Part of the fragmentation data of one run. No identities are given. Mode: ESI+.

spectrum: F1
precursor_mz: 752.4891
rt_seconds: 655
mz: [133.0865, 144.0768, 166.0899, 177.1108, 184.0782, 323.2901, 377.2155, 421.2446, 749.5173, 750.5236, 752.4889]
ab: [4, 6, 4, 6, 4, 3, 5, 3, 4, 3, 100]

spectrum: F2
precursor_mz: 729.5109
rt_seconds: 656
mz: [117.0919, 133.0841, 144.0733, 177.1117, 184.0735, 447.2591, 727.4785, 727.8066, 729.5106]
ab: [3, 4, 2, 3, 3, 5, 6, 5, 100]

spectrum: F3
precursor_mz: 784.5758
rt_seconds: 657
mz: [133.0854, 171.1373, 172.1405, 177.1131, 184.0729, 185.0761, 227.2000, 228.2018, 283.2635, 311.2940, 312.2976, 752.9857, 769.5555, 781.6144, 782.5723, 782.6169, 784.5774]
ab: [13, 100, 13, 8, 55, 6, 99, 13, 5, 68, 14, 8, 6, 7, 6, 7, 20]

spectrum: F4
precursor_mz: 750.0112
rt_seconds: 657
mz: [133.0864, 144.0768, 166.0894, 177.1130, 746.5128, 747.1589, 747.5211, 747.8300]
ab: [8, 7, 6, 6, 7, 5, 100, 5]

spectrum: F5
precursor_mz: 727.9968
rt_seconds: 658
mz: [133.0861, 144.0773, 166.0881, 177.1102, 188.1044, 210.1105, 221.1374, 309.2789, 311.2952, 333.1869, 378.2182]
ab: [98, 98, 100, 71, 44, 38, 57, 36, 100, 37, 42]

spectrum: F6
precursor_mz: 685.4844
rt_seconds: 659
mz: [283.2633, 284.2646, 311.2906, 325.2764, 326.2799, 403.2263, 404.2331, 682.5988, 683.4446, 683.5936, 683.7822, 685.4840]
ab: [12, 6, 4, 4, 3, 6, 4, 4, 5, 3, 2, 100]

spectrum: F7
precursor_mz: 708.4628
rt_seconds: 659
mz: [133.0851, 144.0766, 166.0906, 177.1109, 188.0998, 283.2647, 307.2611, 309.2764, 311.2954, 323.2597, 325.2708, 705.5099, 706.6032, 708.4628]
ab: [3, 3, 2, 3, 2, 3, 2, 8, 11, 3, 3, 2, 4, 100]

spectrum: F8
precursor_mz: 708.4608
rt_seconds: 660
mz: [133.0857, 144.0775, 166.0896, 177.1113, 254.1408, 283.2609, 307.2666, 309.2791, 310.2803, 311.2904, 312.2938, 323.2569, 333.1862, 377.2146, 421.2426, 704.4914, 705.4929, 706.4965, 706.5908, 708.4608]
ab: [5, 5, 2, 5, 2, 2, 2, 7, 3, 12, 2, 3, 3, 2, 2, 3, 5, 2, 2, 100]

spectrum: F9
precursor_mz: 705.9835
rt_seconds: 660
mz: [133.0860, 144.0757, 166.0883, 177.1105, 184.0739, 188.1012, 221.1370, 283.2619, 309.2777, 311.2927, 323.2565, 325.2721, 333.1870, 421.2365, 703.4946, 704.1143]
ab: [14, 13, 11, 7, 3, 4, 4, 4, 6, 6, 4, 7, 3, 3, 100, 4]

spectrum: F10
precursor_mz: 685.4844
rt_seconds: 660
mz: [133.0853, 144.0750, 177.1105, 188.1025, 191.1274, 283.2617, 284.2671, 311.2918, 319.2599, 325.2736, 377.2130, 421.2381, 682.5986, 683.4442, 683.5933, 683.7812, 685.4840]
ab: [23, 18, 21, 13, 11, 40, 18, 14, 12, 12, 12, 8, 19, 10, 12, 10, 100]

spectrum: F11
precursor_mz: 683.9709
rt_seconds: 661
mz: [102.0688, 117.0906, 133.0854, 144.0767, 166.0868, 177.1113, 188.1046, 210.1171, 243.1210, 283.2615, 284.2642, 297.2409, 311.2930, 312.2943, 319.2655, 325.2726, 333.1888, 377.2142, 419.2222, 421.2393, 529.3668]
ab: [15, 23, 100, 40, 46, 51, 36, 14, 16, 94, 36, 20, 89, 25, 16, 35, 26, 16, 17, 21, 15]

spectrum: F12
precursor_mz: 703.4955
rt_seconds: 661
mz: [133.0869, 166.0905, 177.1104, 184.0714, 309.2769, 311.2908, 312.2965, 700.4846, 701.4845, 703.4957]
ab: [2, 2, 3, 5, 3, 3, 2, 2, 14, 100]

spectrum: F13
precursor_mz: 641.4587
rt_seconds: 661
mz: [253.2102, 359.2021, 360.2081, 579.5335, 580.5508, 638.6025, 639.6061, 641.4580]
ab: [3, 11, 3, 5, 5, 7, 6, 100]

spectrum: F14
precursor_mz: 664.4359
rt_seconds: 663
mz: [133.0854, 144.0757, 166.0895, 177.1111, 188.1000, 210.1113, 281.2473, 283.2597, 289.1591, 297.2773, 311.2941, 377.2126, 421.2414, 661.4721, 661.5324, 662.4769, 662.5441, 664.4362]
ab: [2, 1, 2, 5, 2, 1, 1, 1, 1, 3, 2, 2, 1, 5, 2, 2, 2, 100]

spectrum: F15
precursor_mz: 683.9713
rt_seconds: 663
mz: [133.0861, 166.0866, 177.1125, 283.2621, 284.2685, 297.2459, 307.2544, 309.2743, 311.2952, 325.2736, 403.2320]
ab: [44, 21, 18, 100, 24, 15, 15, 16, 45, 39, 15]

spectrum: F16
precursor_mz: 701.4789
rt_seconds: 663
mz: [172.1422, 177.1122, 229.2074, 311.2928, 312.2976, 664.4345, 664.9399, 665.4532, 698.4521, 698.7948, 699.4704, 699.9656, 701.4802]
ab: [2, 3, 2, 4, 4, 6, 4, 2, 2, 2, 3, 2, 100]

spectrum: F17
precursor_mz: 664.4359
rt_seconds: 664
mz: [133.0871, 144.0743, 166.0892, 177.1109, 281.2449, 297.2787, 307.2600, 309.2706, 333.1841, 377.2134, 421.2375, 657.3618, 661.4285, 661.4854, 661.5336, 662.4882, 662.5505, 664.4361]
ab: [2, 4, 2, 3, 6, 2, 5, 2, 2, 2, 2, 2, 2, 3, 3, 2, 2, 100]

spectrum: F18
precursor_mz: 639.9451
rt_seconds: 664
mz: [133.0862, 144.0768, 166.0891, 177.1117, 188.1022, 210.1155, 221.1377, 232.1253, 253.2146, 254.2174, 255.2320, 281.2473, 283.2617, 307.2636, 309.2764, 310.2847, 311.2897, 333.1900, 375.1980, 377.2102, 421.2354, 523.2640, 579.5358, 580.5369, 636.5507, 637.5483]
ab: [100, 86, 27, 66, 25, 19, 16, 15, 31, 18, 35, 16, 16, 36, 37, 15, 18, 27, 16, 28, 34, 14, 35, 14, 30, 17]

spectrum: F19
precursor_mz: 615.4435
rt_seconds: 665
mz: [135.0451, 199.1672, 612.4210, 612.9154, 613.4105, 615.4445]
ab: [2, 2, 3, 3, 3, 100]

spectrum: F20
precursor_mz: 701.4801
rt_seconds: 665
mz: [283.2605, 311.2935, 312.2958, 620.4053, 664.4355, 698.4633, 699.4729, 699.9614, 701.4802]
ab: [6, 10, 6, 7, 11, 10, 10, 8, 100]

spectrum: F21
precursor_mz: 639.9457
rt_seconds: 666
mz: [117.0894, 133.0859, 144.0753, 166.0893, 177.1110, 188.1013, 221.1431, 253.2168, 255.2301, 256.2358, 282.2516, 283.2607, 289.1594, 307.2601, 308.2650, 309.2773, 310.2824, 333.1893, 347.1678, 359.2061, 375.2033, 377.2129, 421.2367, 513.3713, 613.3257, 636.5569, 637.4118, 637.5554]
ab: [14, 83, 63, 39, 100, 17, 33, 36, 43, 32, 14, 38, 15, 30, 20, 36, 18, 15, 18, 16, 19, 31, 24, 18, 16, 18, 25, 20]

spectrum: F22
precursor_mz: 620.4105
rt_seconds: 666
mz: [133.0863, 144.0753, 166.0880, 177.1125, 331.1673, 333.1835, 377.2141, 455.2396, 617.4489, 618.3979, 620.4098]
ab: [3, 3, 2, 4, 2, 2, 2, 1, 4, 1, 100]

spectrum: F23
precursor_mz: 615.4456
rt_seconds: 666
mz: [133.0856, 144.0757, 166.0884, 177.1123, 188.1007, 232.1253, 307.3082, 333.1874, 377.2115, 613.4156, 613.4645, 615.4449]
ab: [17, 16, 11, 19, 5, 9, 6, 7, 12, 10, 7, 100]

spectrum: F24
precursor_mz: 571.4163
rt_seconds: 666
mz: [241.2140, 255.2299, 256.2366, 269.2437, 270.2471, 568.8844, 569.3913, 569.5297, 571.4164]
ab: [4, 8, 4, 15, 3, 5, 5, 3, 100]

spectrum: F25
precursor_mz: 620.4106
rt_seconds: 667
mz: [133.0847, 135.1014, 144.0748, 166.0893, 177.1117, 188.1034, 221.1374, 333.1865, 377.2189, 419.2199, 421.2357, 457.3128, 463.2502, 613.3409, 617.4469, 620.4111]
ab: [4, 1, 3, 2, 3, 1, 2, 1, 1, 1, 1, 1, 1, 1, 2, 100]

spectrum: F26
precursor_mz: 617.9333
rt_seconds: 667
mz: [133.0855, 144.0757, 166.0887, 177.1134, 188.1013, 210.1169, 221.1412, 333.1883, 377.2127, 378.2209, 419.2255, 569.3177, 613.3389, 615.4431]
ab: [95, 92, 73, 75, 43, 33, 42, 39, 65, 22, 24, 22, 42, 100]

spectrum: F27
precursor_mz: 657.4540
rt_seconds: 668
mz: [227.1974, 283.2599, 311.2926, 620.4084, 654.6011, 655.4269, 657.4540]
ab: [5, 7, 6, 4, 3, 4, 100]

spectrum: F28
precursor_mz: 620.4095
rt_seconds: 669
mz: [133.0845, 166.0883, 620.4087]
ab: [7, 5, 100]

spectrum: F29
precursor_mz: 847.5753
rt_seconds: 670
mz: [171.1358, 227.2004, 311.2982, 845.5668, 846.0715, 847.5735]
ab: [9, 7, 5, 6, 9, 100]

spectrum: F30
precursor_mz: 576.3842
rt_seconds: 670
mz: [122.0632, 133.0862, 144.0769, 166.0893, 177.1112, 188.1035, 221.1355, 283.2620, 331.1752, 333.1960, 377.2171, 421.2383, 455.3244, 525.2872, 529.3689, 551.3051, 569.3146, 570.3220, 574.3710, 574.5637, 574.8672, 576.3846]
ab: [1, 4, 3, 2, 4, 2, 1, 1, 1, 1, 2, 1, 1, 1, 1, 1, 2, 1, 2, 2, 2, 100]

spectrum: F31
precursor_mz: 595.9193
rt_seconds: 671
mz: [133.0858, 144.0768, 166.0883, 177.1099, 227.1987, 255.2292, 269.2459, 377.2134, 378.2205, 421.2393]
ab: [100, 47, 84, 75, 39, 57, 53, 37, 40, 48]

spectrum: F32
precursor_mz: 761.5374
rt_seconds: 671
mz: [184.0740, 311.2934, 312.2921, 729.4866, 759.5114, 761.5377]
ab: [32, 3, 4, 3, 3, 100]

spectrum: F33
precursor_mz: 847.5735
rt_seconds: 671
mz: [227.1986, 307.2610, 311.2981, 845.5623, 847.5737]
ab: [7, 4, 4, 4, 100]

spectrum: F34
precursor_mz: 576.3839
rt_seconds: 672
mz: [133.0857, 144.0755, 166.0903, 177.1099, 188.1029, 210.1158, 221.1337, 289.1625, 333.1891, 377.2122, 421.2352, 455.3278, 525.2899, 569.3087, 574.3663, 574.5643, 576.3839]
ab: [4, 3, 2, 2, 2, 1, 2, 1, 2, 2, 2, 1, 1, 1, 2, 3, 100]

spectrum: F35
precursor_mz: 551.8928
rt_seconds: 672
mz: [95.0878, 133.0863, 144.0765, 166.0907, 177.1118, 178.1112, 183.1718, 188.1008, 221.1389, 227.2021, 255.2330, 333.1867, 377.2142, 419.2249, 421.2408, 437.2365, 463.2561, 485.3439, 495.4414, 496.4442, 525.2849]
ab: [20, 65, 49, 31, 52, 19, 16, 27, 15, 18, 16, 16, 31, 23, 35, 17, 15, 19, 100, 31, 29]

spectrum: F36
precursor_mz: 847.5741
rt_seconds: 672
mz: [227.1990, 311.2911, 845.5677, 847.5737]
ab: [3, 5, 5, 100]

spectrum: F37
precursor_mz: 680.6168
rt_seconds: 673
mz: [133.0997, 161.1282, 245.2254, 263.2364, 283.2618, 307.2627, 308.2665, 309.2756, 311.2933, 312.2970, 313.3004, 323.2580, 325.2710, 326.2763, 426.3623, 677.4576, 677.9612, 678.4595, 678.5960, 680.6187]
ab: [4, 3, 8, 8, 12, 26, 6, 6, 100, 25, 4, 6, 19, 4, 4, 3, 4, 3, 6, 62]

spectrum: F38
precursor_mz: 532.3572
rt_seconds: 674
mz: [133.0854, 144.0752, 166.0865, 177.1119, 333.1891, 377.2113, 525.2869, 532.3571]
ab: [3, 5, 4, 4, 2, 3, 4, 100]

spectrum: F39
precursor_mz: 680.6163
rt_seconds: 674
mz: [109.0992, 245.2246, 263.2366, 283.2597, 307.2624, 308.2668, 309.2750, 311.2930, 312.2967, 323.2583, 325.2726, 326.2744, 678.5945, 680.6155]
ab: [4, 6, 7, 7, 33, 7, 4, 100, 21, 3, 15, 4, 4, 58]

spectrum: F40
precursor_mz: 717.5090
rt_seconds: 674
mz: [130.0848, 184.0738, 199.1317, 215.1264, 260.1465, 274.1595, 283.2619, 284.2649, 311.2917, 312.2996, 498.4019, 551.3826, 717.5096]
ab: [6, 6, 5, 7, 8, 4, 23, 7, 6, 5, 5, 4, 100]

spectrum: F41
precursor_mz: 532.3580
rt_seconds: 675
mz: [133.0858, 144.0755, 166.0885, 177.1115, 221.1396, 333.1880, 377.2133, 378.2219, 421.2350, 422.2435, 427.3040, 525.2863, 530.3484, 532.3578]
ab: [4, 3, 2, 6, 2, 2, 3, 2, 2, 1, 2, 4, 2, 100]

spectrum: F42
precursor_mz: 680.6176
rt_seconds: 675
mz: [245.2242, 263.2360, 283.2614, 307.2622, 308.2651, 309.2753, 311.2929, 312.2966, 313.2990, 319.2625, 323.2562, 325.2719, 326.2752, 678.6013, 680.6172]
ab: [4, 4, 7, 23, 5, 4, 100, 22, 4, 3, 6, 12, 5, 4, 55]

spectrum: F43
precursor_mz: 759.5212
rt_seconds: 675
mz: [184.0735, 185.0735, 228.1998, 311.2928, 757.5137, 759.5212]
ab: [49, 4, 3, 9, 3, 100]

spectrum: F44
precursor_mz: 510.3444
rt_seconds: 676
mz: [133.0859, 144.0771, 166.0892, 177.1145, 189.1125, 377.2162, 421.2412, 481.2642, 510.3441]
ab: [4, 4, 4, 3, 3, 3, 3, 4, 100]

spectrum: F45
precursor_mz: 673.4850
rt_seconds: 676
mz: [283.2598, 311.2949, 312.2959, 673.4860]
ab: [5, 6, 3, 100]

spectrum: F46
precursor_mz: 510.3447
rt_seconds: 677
mz: [133.0854, 144.0757, 166.0891, 177.1104, 188.1035, 221.1391, 333.1873, 377.2126, 437.2323, 457.3111, 481.2613, 510.3441]
ab: [4, 5, 2, 4, 2, 2, 2, 2, 1, 1, 3, 100]

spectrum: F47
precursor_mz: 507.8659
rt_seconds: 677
mz: [102.0696, 133.0848, 144.0763, 166.0878, 177.1124, 221.1390, 265.1657, 333.1896, 377.2152, 437.2333, 441.3122, 481.2578, 485.3414]
ab: [25, 100, 49, 26, 53, 25, 19, 21, 29, 22, 16, 40, 18]

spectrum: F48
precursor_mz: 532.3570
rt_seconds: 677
mz: [144.0764, 166.0871, 210.1136, 530.3348, 532.3567]
ab: [8, 5, 9, 6, 100]

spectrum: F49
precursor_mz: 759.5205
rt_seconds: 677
mz: [184.0718, 227.2003, 228.2031, 311.2945, 312.2952, 615.4101, 759.5218]
ab: [49, 3, 4, 6, 4, 3, 100]

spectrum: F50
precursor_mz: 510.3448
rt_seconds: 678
mz: [133.0854, 144.0757, 166.0901, 221.1380, 333.1891, 481.2600, 510.3438]
ab: [5, 4, 5, 4, 6, 4, 100]

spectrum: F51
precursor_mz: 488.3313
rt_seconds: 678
mz: [133.0866, 144.0756, 177.1116, 361.1935, 437.2339, 481.2669, 488.3315]
ab: [3, 3, 7, 3, 4, 4, 100]

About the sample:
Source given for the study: Homo sapiens
Instrument: maXis
Preparation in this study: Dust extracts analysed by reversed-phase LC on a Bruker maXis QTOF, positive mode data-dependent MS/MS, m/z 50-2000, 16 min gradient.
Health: no asthma
Material: child mattress dust
Title: Mattress Dust
